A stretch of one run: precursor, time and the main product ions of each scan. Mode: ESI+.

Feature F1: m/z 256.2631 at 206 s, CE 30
m_z: [256.263,89.060,241.195,129.076]
intensity: [100,38,32,32]

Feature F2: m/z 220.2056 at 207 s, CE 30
m_z: [220.205,202.122,106.063,135.174,62.939]
intensity: [100,8,7,7,6]

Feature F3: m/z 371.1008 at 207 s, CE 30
m_z: [285.010,91.058,73.047,302.794,136.108,94.079,71.104,141.995,72.063,132.086,93.066,50.976]
intensity: [100,95,77,69,64,62,59,55,54,53,50,47]

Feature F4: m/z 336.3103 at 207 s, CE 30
m_z: [214.159,214.170,151.096,261.162,69.878,89.060,83.070]
intensity: [100,46,45,36,33,32,31]

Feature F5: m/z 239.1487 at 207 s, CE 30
m_z: [89.060,74.018,61.990,163.075,137.944,129.955,77.069,63.032]
intensity: [100,39,38,37,35,35,31,27]

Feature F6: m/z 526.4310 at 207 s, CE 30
m_z: [89.060,133.086,302.784,491.508,117.885,175.124]
intensity: [100,95,21,17,16,15]

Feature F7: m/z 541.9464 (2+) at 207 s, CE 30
m_z: [213.407,302.792,808.904,879.286,114.162,123.923,184.102,101.919,194.820,179.597,91.206,122.722]
intensity: [100,32,28,26,22,21,20,20,19,19,19,18]

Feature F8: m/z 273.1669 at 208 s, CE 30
m_z: [273.167,225.213,58.026,244.050,241.261]
intensity: [100,18,18,17,15]

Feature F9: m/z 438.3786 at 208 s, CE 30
m_z: [214.861,214.873,312.177,278.074,360.722,56.016,75.983,204.228,61.986]
intensity: [100,80,46,44,42,41,39,38,36]

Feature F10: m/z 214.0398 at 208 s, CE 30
m_z: [191.024,214.039,85.945,112.989,131.115]
intensity: [100,40,21,20,17]

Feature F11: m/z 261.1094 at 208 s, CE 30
m_z: [215.025,63.076,211.192,129.830,173.176]
intensity: [100,91,88,87,83]

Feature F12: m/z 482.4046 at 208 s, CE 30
m_z: [133.086,302.785,89.060,62.089,104.107,431.760,228.233,91.950,103.988,194.152,99.129,240.055,134.013,183.037]
intensity: [100,92,72,44,41,38,36,34,33,33,31,31,30,29]

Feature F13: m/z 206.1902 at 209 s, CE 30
m_z: [206.190,188.107,73.029,86.099,118.946]
intensity: [100,12,9,9,8]

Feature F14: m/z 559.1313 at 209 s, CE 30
m_z: [313.959,457.387,71.053,245.919,105.127,81.078,52.948,68.911]
intensity: [100,88,88,86,86,80,74,73]

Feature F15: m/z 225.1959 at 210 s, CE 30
m_z: [225.195,213.993,100.112,138.866,59.980,125.902]
intensity: [100,99,40,23,22,19]

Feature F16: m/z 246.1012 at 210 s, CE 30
m_z: [202.002,223.069,65.984]
intensity: [100,96,93]

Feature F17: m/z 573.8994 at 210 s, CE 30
m_z: [426.799,302.795,140.980,541.472,308.246,129.056,233.217,472.956,50.920,420.410,367.923,357.695,54.057]
intensity: [100,97,78,78,75,75,75,73,72,69,67,65,61]

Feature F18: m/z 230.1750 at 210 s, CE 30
m_z: [230.175,195.138,64.082,149.914,116.954,95.040,58.049]
intensity: [100,99,73,68,67,65,61]

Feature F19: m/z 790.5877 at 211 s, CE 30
m_z: [89.060,133.086,302.800,76.889,397.933,62.092,768.751,262.321,427.069,62.093,588.805,552.805,119.032,93.965,134.832,148.996]
intensity: [100,80,71,45,41,40,40,38,37,36,35,34,34,33,33,33]

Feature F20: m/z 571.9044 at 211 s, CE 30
m_z: [89.060,133.085,407.448,189.149,302.796,153.171,275.775,281.260]
intensity: [100,76,60,59,53,50,48,47]

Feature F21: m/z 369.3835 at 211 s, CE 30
m_z: [324.325,369.384,302.792,147.961,137.855]
intensity: [100,44,34,24,23]

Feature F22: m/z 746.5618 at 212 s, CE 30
m_z: [89.060,214.139,133.086,302.797,487.982,346.737,370.378,384.319,61.994,261.082,333.265,269.952,112.016,294.149]
intensity: [100,85,55,41,28,26,25,25,24,24,22,22,22,21]

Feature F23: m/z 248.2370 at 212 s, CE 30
m_z: [248.236,141.024,152.907,60.076]
intensity: [100,12,11,11]

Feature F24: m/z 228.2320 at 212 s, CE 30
m_z: [228.232,163.965,149.059,205.039,145.954,186.981]
intensity: [100,26,23,16,14,13]

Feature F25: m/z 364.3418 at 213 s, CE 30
m_z: [302.785,155.026,221.260,166.032,253.028,142.120,106.099]
intensity: [100,71,69,67,66,64,63]

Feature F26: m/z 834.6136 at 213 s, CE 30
m_z: [213.159,302.797,89.060,325.246,277.718,193.926,659.957,135.073,335.675,187.871,190.061,199.064]
intensity: [100,45,33,31,27,26,24,24,24,23,23,22]

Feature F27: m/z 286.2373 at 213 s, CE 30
m_z: [238.920,166.077,73.088,179.825]
intensity: [100,79,77,73]

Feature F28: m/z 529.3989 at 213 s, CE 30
m_z: [184.073,302.800,104.107,302.779,309.927,139.163,365.134,120.125,458.715,307.801,79.005]
intensity: [100,69,57,53,24,22,22,22,22,21,21]

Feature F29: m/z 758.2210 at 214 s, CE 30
m_z: [401.747,405.989,237.224,299.061,91.910,488.237,480.387,69.951]
intensity: [100,100,98,93,86,85,83,76]

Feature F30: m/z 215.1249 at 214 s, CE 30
m_z: [215.125,124.858,61.986,70.024]
intensity: [100,16,14,13]

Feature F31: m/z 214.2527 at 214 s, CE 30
m_z: [214.253,191.024]
intensity: [100,83]

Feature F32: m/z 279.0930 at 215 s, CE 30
m_z: [279.093,62.160,228.057,77.646,109.586,77.644,93.445,75.464,77.858,57.359,125.221,79.638,74.985,87.402]
intensity: [100,10,7,6,6,6,6,6,6,6,6,6,5,5]

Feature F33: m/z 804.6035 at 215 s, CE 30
m_z: [599.822,672.571,466.800,302.791,636.450,410.505,60.077,135.991]
intensity: [100,83,80,79,79,73,67,67]

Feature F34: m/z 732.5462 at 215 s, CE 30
m_z: [211.150,302.792,89.060,211.132,133.086,62.062,402.680,321.024,253.014,568.024,255.770,451.535,624.567,547.114,212.857,243.804,53.958,51.027,160.822,226.775,137.015]
intensity: [100,38,17,16,16,15,14,13,13,13,13,13,12,12,11,11,11,11,11,10,10]

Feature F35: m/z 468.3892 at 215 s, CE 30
m_z: [215.051,89.060,61.074,303.288,312.718,394.246,51.014,107.028]
intensity: [100,61,30,29,26,24,23,23]

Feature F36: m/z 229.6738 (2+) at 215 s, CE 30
m_z: [229.674,214.628,207.038,148.666,364.093,67.289,63.012]
intensity: [100,53,13,13,13,11,11]

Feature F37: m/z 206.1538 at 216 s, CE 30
m_z: [206.154,188.107,164.921,188.143,65.085,172.995,149.819]
intensity: [100,7,6,6,5,5,5]

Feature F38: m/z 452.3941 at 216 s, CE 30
m_z: [302.789,89.060,448.181,332.376]
intensity: [100,48,27,25]

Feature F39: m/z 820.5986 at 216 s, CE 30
m_z: [213.870,302.794,793.638,501.718,698.115,736.426,95.060,373.794,622.620,386.411,642.096,301.230,268.891,152.979,61.998]
intensity: [100,37,28,27,26,26,25,24,23,21,21,21,21,21,20]

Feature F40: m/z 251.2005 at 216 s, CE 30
m_z: [59.050,244.271,218.265,202.760,62.074,101.977]
intensity: [100,37,34,34,33,32]

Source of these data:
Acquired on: Thermo Q Exactive HF-X Orbitrap
Run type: pooled QC
Method: data-dependent MS2, positive mode
Run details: material: Hep3B Cells; chromatography: Reversed phase; Thermo Accucore C30 (150 x 2.1mm,2.6um)
Data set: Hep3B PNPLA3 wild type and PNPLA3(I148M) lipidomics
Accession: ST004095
